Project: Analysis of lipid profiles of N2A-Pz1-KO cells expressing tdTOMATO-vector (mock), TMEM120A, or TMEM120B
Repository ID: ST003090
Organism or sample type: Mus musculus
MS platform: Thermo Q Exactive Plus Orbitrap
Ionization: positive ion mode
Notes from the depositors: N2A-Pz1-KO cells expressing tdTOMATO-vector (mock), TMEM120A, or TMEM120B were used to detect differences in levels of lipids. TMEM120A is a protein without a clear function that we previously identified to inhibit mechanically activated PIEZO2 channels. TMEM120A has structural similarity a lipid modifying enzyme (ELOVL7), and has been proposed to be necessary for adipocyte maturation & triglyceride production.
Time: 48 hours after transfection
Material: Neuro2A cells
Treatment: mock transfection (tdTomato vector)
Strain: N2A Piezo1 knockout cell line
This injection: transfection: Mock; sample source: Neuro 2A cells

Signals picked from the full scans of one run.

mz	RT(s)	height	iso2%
324.250	502	2.0e5	-
302.268	502	6.5e5	-
341.093	502	1.1e5	-
323.221	502	1.0e5	-
358.367	503	4.9e5	-
362.276	503	1.4e5	-
484.383	503	1.3e5	-
544.358	503	1.2e5	-
417.339	503	8.7e4	-
558.374	503	1.4e5	-
313.234	504	6.4e5	-
629.422	504	2.3e5	-
440.357	504	2.2e5	-
315.195	504	1.4e5	-
474.280	504	3.2e5	-
480.334	504	8.2e4	-
725.349	505	4.3e5	15
342.230	505	1.4e5	-
638.328	505	6.0e5	11
620.435	505	1.4e5	-
502.376	505	1.3e5	-
458.321	505	1.3e5	-
510.318	505	8.4e4	-
526.277	506	1.4e5	-
898.607	506	1.1e5	-
665.266	506	1.1e5	-
422.235	506	8.2e4	-
363.213	506	2.9e5	-
416.336	506	2.6e5	-
335.124	506	2.2e5	-
579.292	506	2.1e5	-
374.305	506	1.4e5	-
369.295	506	7.9e4	-
465.206	507	3.6e5	-
314.146	507	3.2e5	-
597.302	507	2.4e5	-
354.276	507	2.0e5	-
492.307	507	1.7e5	-
328.247	507	1.3e5	-
673.448	507	1.3e5	-
352.247	507	1.2e5	-
401.175	507	8.3e4	-
464.348	507	6.3e5	-
643.284	507	3.6e5	-
421.231	507	3.0e5	-
300.289	507	2.5e5	-
409.234	507	1.6e5	-
393.267	507	1.5e5	-
414.263	507	1.5e5	-
746.426	507	1.2e5	-
358.201	507	1.2e5	-
337.273	507	1.1e5	-
303.231	507	7.8e4	-
472.339	508	2.6e5	-
405.185	508	2.0e5	-
303.271	508	1.5e5	-
372.329	508	1.5e5	-
630.425	508	1.4e5	-
523.285	508	1.2e5	-
781.445	508	1.6e5	-
475.161	508	1.4e5	-
453.260	508	9.5e4	-
759.391	508	8.1e4	-
420.294	509	5.4e5	-
400.247	509	2.2e5	-
305.159	509	1.5e5	-
695.338	509	9.9e4	-
364.216	509	7.8e4	-
738.462	509	6.6e5	11
546.281	509	5.6e5	-
371.326	509	4.6e5	-
396.331	509	3.3e5	-
368.291	509	2.4e5	-
471.271	509	1.4e5	-
306.299	509	1.4e5	-
475.283	509	1.0e5	-
476.357	509	9.9e4	-
465.350	509	9.8e4	-
386.289	509	8.3e4	-
619.284	509	8.3e4	-
661.354	510	2.8e5	-
854.581	510	1.7e5	-
401.256	510	1.5e5	-
386.256	510	1.2e5	-
460.326	510	9.3e4	-
630.191	510	9.2e4	-
380.278	510	5.7e5	-
398.325	510	2.5e5	-
810.555	510	2.5e5	27
367.266	510	2.4e5	-
339.157	510	8.7e4	-
361.003	510	7.4e4	-
522.282	511	4.5e5	-
324.216	511	3.5e5	-
450.261	511	1.9e5	-
360.289	511	1.4e5	-
576.409	511	1.3e5	-
592.263	511	1.1e5	-
369.230	511	9.8e4	-
374.343	511	8.4e4	-
547.285	512	1.6e5	-
662.358	512	1.1e5	-
438.378	512	8.4e4	-
344.225	512	3.8e5	-
419.274	512	2.3e5	-
331.339	512	2.3e5	-
474.309	512	2.3e5	-
349.180	512	1.7e5	-
350.326	512	1.4e5	-
436.316	512	1.4e5	-
444.307	512	1.3e5	-
386.211	512	1.0e5	-
394.352	512	8.2e4	-
510.282	512	7.7e4	-
470.314	513	4.7e5	-
400.180	513	1.8e5	-
550.276	513	1.7e5	-
302.144	513	1.6e5	-
532.383	513	1.6e5	-
393.308	513	1.3e5	-
343.190	513	1.1e5	-
855.585	513	7.5e4	-
766.529	514	3.3e5	-
482.404	514	1.1e5	-
518.334	514	1.4e5	-
389.111	514	1.4e5	-
430.282	515	1.7e5	-
371.162	515	1.5e5	-
562.361	515	9.7e4	-
767.533	515	1.6e5	-
344.279	515	8.1e4	-
332.315	516	1.8e5	-
600.467	516	8.7e4	-
515.423	516	8.0e4	-
488.357	516	1.8e5	-
345.228	517	7.9e4	-
310.234	517	7.7e4	-
722.503	517	5.3e5	10
556.441	518	2.1e5	-
336.274	518	1.3e5	-
306.242	519	2.1e5	-
647.318	519	8.0e4	-
426.261	519	6.0e5	-
322.273	520	1.3e5	-
302.305	520	9.7e4	-
476.308	520	7.9e4	-
342.300	520	7.6e4	-
678.477	520	5.8e5	-
595.284	520	1.0e5	-
594.279	520	7.4e4	-
427.264	521	1.5e5	-
513.419	521	1.1e5	-
555.292	521	3.4e5	-
361.183	521	1.2e5	-
573.302	522	5.7e5	-
679.481	522	2.4e5	-
305.268	522	1.4e5	-
305.247	522	1.3e5	-
543.327	522	1.2e5	-
444.331	522	1.2e5	-
419.315	522	1.1e5	-
570.339	523	4.5e5	-
363.288	523	2.7e5	-
645.300	523	1.2e5	-
435.250	523	8.3e4	-
512.415	523	3.2e5	-
311.257	523	2.7e5	-
518.323	523	2.6e5	-
623.318	524	5.7e5	-
498.282	524	5.1e5	-
520.319	524	1.0e5	-
443.356	524	8.0e4	-
446.364	524	1.1e5	-
356.246	524	1.1e5	-
498.399	524	9.3e4	-
312.260	525	8.4e4	-
356.352	526	2.8e5	-
640.345	526	1.7e5	-
820.597	526	9.0e4	-
552.292	526	7.5e4	-
548.297	526	4.3e5	-
655.315	526	4.0e5	-
468.389	526	3.6e5	-
322.294	526	2.5e5	-
776.571	526	1.6e5	-
459.250	526	1.3e5	-
499.285	526	1.2e5	-
568.261	526	8.0e4	-
400.305	527	9.2e4	-
360.362	527	4.3e5	-
672.341	527	1.2e5	-
342.336	527	8.2e4	-
357.355	527	8.1e4	-
635.455	528	2.9e5	-
442.352	528	2.4e5	-
356.279	528	1.5e5	-
522.258	529	3.6e5	-
485.287	529	3.3e5	-
519.326	529	8.3e4	-
518.311	529	1.7e5	-
